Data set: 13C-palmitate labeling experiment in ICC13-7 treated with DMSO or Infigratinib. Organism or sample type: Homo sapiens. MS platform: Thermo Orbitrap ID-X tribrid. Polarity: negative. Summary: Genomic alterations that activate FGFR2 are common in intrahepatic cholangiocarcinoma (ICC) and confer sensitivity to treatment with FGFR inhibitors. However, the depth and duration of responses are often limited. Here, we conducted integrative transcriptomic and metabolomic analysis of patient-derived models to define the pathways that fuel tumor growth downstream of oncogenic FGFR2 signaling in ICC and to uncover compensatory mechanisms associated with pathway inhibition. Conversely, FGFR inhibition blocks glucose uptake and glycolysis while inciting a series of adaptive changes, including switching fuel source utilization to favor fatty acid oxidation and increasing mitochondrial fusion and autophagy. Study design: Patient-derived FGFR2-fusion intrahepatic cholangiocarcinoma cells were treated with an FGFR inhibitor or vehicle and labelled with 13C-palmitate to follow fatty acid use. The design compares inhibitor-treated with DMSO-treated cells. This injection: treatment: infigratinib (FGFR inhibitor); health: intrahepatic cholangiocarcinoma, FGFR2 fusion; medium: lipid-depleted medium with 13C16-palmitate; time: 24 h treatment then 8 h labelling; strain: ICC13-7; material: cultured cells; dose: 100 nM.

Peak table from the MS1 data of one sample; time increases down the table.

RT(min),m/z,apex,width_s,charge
5.28,134.895,4.3e5,8,-
5.28,325.184,2.7e5,146,-
5.28,312.172,1.3e5,13,-
5.28,234.081,1.2e5,31,1
5.28,81.046,9.2e4,60,-
5.30,103.040,1.1e6,9,1
5.30,122.976,4.2e5,9,-
5.30,194.906,2.2e5,9,-
5.30,144.067,8.4e4,16,-
5.32,297.153,3.5e5,49,-
5.32,127.076,2.0e5,13,-
5.32,143.108,1.3e5,15,-
5.32,175.045,1.1e5,4,-
5.32,188.093,9.7e4,32,-
5.33,134.895,4.5e5,10,-
5.36,111.020,4.8e5,19,1
5.36,85.030,1.7e5,22,-
5.36,194.906,1.7e5,4,-
5.36,147.066,1.6e5,24,-
5.36,168.025,8.9e4,9,-
5.37,103.040,1.2e6,4,-
5.37,190.054,3.6e5,12,1
5.37,117.929,3.2e5,22,-
5.37,191.028,2.6e5,7,-
5.39,87.009,8.0e5,16,1
5.39,122.976,3.7e5,3,1
5.39,131.071,2.7e5,28,-
5.39,71.014,1.2e5,47,-
5.39,263.081,1.0e5,9,-
5.41,103.040,7.9e5,9,1
5.41,156.052,1.0e5,26,2
5.41,145.087,9.1e4,9,-
5.43,212.075,8.2e5,9,-
5.43,289.119,3.1e5,20,1
5.43,186.114,2.3e5,12,1
5.43,197.028,2.1e5,5,2
5.43,526.165,1.4e5,22,1
5.45,178.051,7.4e5,22,-
5.45,180.034,1.2e5,9,-
5.45,189.034,1.1e5,9,-
5.47,103.040,1.2e6,11,1
5.47,122.976,3.8e5,21,-
5.47,192.049,3.5e5,26,1
5.47,116.043,1.9e5,15,1
5.47,194.906,1.8e5,7,-
5.47,71.050,1.2e5,15,-
5.47,88.040,1.1e5,18,-
5.47,96.977,1.1e5,7,-
5.47,135.945,8.9e4,31,-
5.48,116.929,1.4e6,4,-
5.48,180.058,3.6e5,11,-
5.48,130.051,2.3e5,9,-
5.48,117.929,1.6e5,10,-
5.50,311.169,7.1e5,125,-
5.50,191.028,4.1e5,10,2
5.50,249.055,2.1e5,35,-
5.50,149.044,1.2e5,25,-
5.50,173.082,9.5e4,27,-
5.50,221.085,8.8e4,31,-
5.52,180.034,1.7e5,16,-
5.52,190.054,1.6e5,7,-
5.54,89.024,8.5e5,29,1
5.54,262.579,3.7e5,29,2
5.54,130.051,2.7e5,11,-
5.54,176.047,2.3e5,42,-
5.54,213.078,9.7e4,9,-
5.56,180.058,5.5e5,4,-
5.56,168.025,8.5e4,11,-
5.58,176.043,1.7e5,24,-
5.58,127.076,1.0e5,17,-
5.58,96.977,9.9e4,16,-
5.58,158.028,9.6e4,22,-
5.59,116.929,1.3e6,4,-
5.59,191.028,3.3e5,13,-
5.62,103.040,1.1e6,6,-
5.62,166.018,4.7e5,23,-
5.62,194.906,1.7e5,9,-
5.62,168.025,9.6e4,4,-
5.63,117.929,1.2e5,5,-
5.65,103.040,1.0e6,7,-
5.65,130.051,3.5e5,11,1
5.65,143.057,3.0e5,7,-
5.65,193.054,2.4e5,19,-
5.65,88.040,2.2e5,11,-
5.65,111.020,2.2e5,4,-
5.65,176.046,2.0e5,5,-
5.65,204.067,1.3e5,20,-
5.65,97.030,9.3e4,55,-
5.65,129.019,9.0e4,7,-
5.67,122.976,3.7e5,13,-
5.67,179.054,2.2e5,4,-
5.67,113.036,1.0e5,50,-
5.69,180.058,1.5e6,7,1
5.69,73.030,3.1e5,27,-
5.70,175.043,1.7e6,4,-
5.70,140.986,7.7e5,10,-
5.70,134.895,4.7e5,11,-
5.70,194.906,1.5e5,4,-
5.73,207.069,1.2e6,11,-
5.73,193.054,2.2e5,7,-
